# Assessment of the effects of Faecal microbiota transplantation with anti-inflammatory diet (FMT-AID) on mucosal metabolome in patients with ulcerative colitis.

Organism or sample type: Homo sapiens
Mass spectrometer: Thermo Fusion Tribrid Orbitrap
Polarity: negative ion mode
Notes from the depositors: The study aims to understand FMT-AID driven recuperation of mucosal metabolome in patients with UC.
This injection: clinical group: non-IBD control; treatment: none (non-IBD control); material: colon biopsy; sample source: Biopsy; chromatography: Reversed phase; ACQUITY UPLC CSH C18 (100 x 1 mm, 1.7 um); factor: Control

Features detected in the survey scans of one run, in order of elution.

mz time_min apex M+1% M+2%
315.9504 2.91 1.8e4 - -
239.0150 2.91 1.6e4 - -
129.0364 2.91 1.6e4 - -
131.9155 2.91 1.4e4 - -
248.9097 2.91 1.3e4 - -
247.9627 2.94 8.6e4 - -
227.9050 2.94 2.7e4 - -
297.9453 2.94 2.3e4 - -
232.9981 2.94 2.2e4 - -
222.9991 2.94 1.9e4 - -
237.9339 2.94 1.8e4 - -
243.9683 2.94 1.6e4 - -
154.0508 2.94 1.5e4 - -
257.9841 2.94 1.4e4 - -
322.0719 2.94 1.4e4 - -
208.9345 2.97 2.6e4 - -
711.0714 3.00 2.5e4 - -
161.0454 3.02 1.0e5 - -
709.1239 3.02 1.8e4 - -
404.1795 3.02 1.5e4 - -
443.8319 3.02 1.4e4 - -
324.0323 3.05 1.3e5 - -
664.0575 3.05 9.9e4 45 -
655.1100 3.05 8.7e4 - -
67.9050 3.05 5.7e4 - -
213.8798 3.05 1.7e4 - -
303.0837 3.08 6.0e4 - -
232.0041 3.08 1.8e4 - -
671.0740 3.08 1.5e4 - -
233.1548 3.08 1.3e4 - -
145.0505 3.11 1.1e5 - -
129.0557 3.11 9.4e4 - -
88.9880 3.11 4.8e4 - -
148.9187 3.11 2.0e4 - -
450.0354 3.11 1.4e4 - -
147.0661 3.11 1.3e4 - -
418.0974 3.14 6.0e4 - -
649.0921 3.14 2.7e4 - -
677.0918 3.14 2.2e4 - -
317.8307 3.14 1.8e4 - -
199.0725 3.14 1.7e4 - -
391.0166 3.17 9.5e4 - -
325.0331 3.17 2.6e4 - -
391.9009 3.17 2.5e4 - -
67.9056 3.17 2.3e4 - -
237.0880 3.17 2.3e4 - -
732.0452 3.17 2.3e4 - -
656.1135 3.17 2.3e4 - -
637.6017 3.17 1.5e4 - -
183.9130 3.17 1.5e4 - -
611.1748 3.17 1.4e4 - -
173.4675 3.20 3.7e4 - -
614.1438 3.20 3.5e4 - -
635.1220 3.20 3.1e4 - -
421.9463 3.20 2.8e4 - -
219.0775 3.20 2.2e4 - -
667.0661 3.20 1.7e4 - -
219.9312 3.23 2.5e4 - -
203.9364 3.23 2.2e4 - -
162.8933 3.26 4.6e4 - -
345.0110 3.26 2.3e4 - -
325.8624 3.28 2.6e4 - -
102.0196 3.28 2.1e4 - -
158.8930 3.28 2.1e4 - -
380.9878 3.28 1.5e4 - -
127.0148 3.31 5.8e4 - -
315.8335 3.31 2.4e4 - -
289.8857 3.31 1.9e4 - -
164.8953 3.31 1.7e4 - -
178.9777 3.34 5.0e4 - -
277.8770 3.34 2.6e4 - -
100.0039 3.34 1.7e4 - -
102.9334 3.34 1.7e4 - -
144.0664 3.37 9.3e4 - -
123.9463 3.37 5.7e4 - -
179.9361 3.37 3.9e4 - -
260.9165 3.37 3.9e4 - -
88.0039 3.37 3.7e4 - -
273.0020 3.37 3.7e4 - -
290.0631 3.37 2.5e4 - -
285.0730 3.37 2.2e4 - -
218.0669 3.37 1.9e4 - -
89.0263 3.37 1.4e4 - -
84.0089 3.37 1.4e4 - -
273.0729 3.40 8.8e4 - -
227.0673 3.40 4.1e4 - -
136.9096 3.40 3.1e4 - -
146.9611 3.40 3.1e4 - -
263.0441 3.40 2.5e4 - -
320.8865 3.40 2.4e4 - -
375.8438 3.40 2.3e4 - -
126.8809 3.40 1.6e4 - -
202.9156 3.40 1.4e4 - -
92.9278 3.40 1.4e4 - -
202.8480 3.40 1.3e4 - -
258.9161 3.43 1.0e5 - -
229.8742 3.43 8.4e4 - -
261.8512 3.43 6.8e4 - -
275.9188 3.43 3.2e4 - -
91.0047 3.43 2.3e4 - -
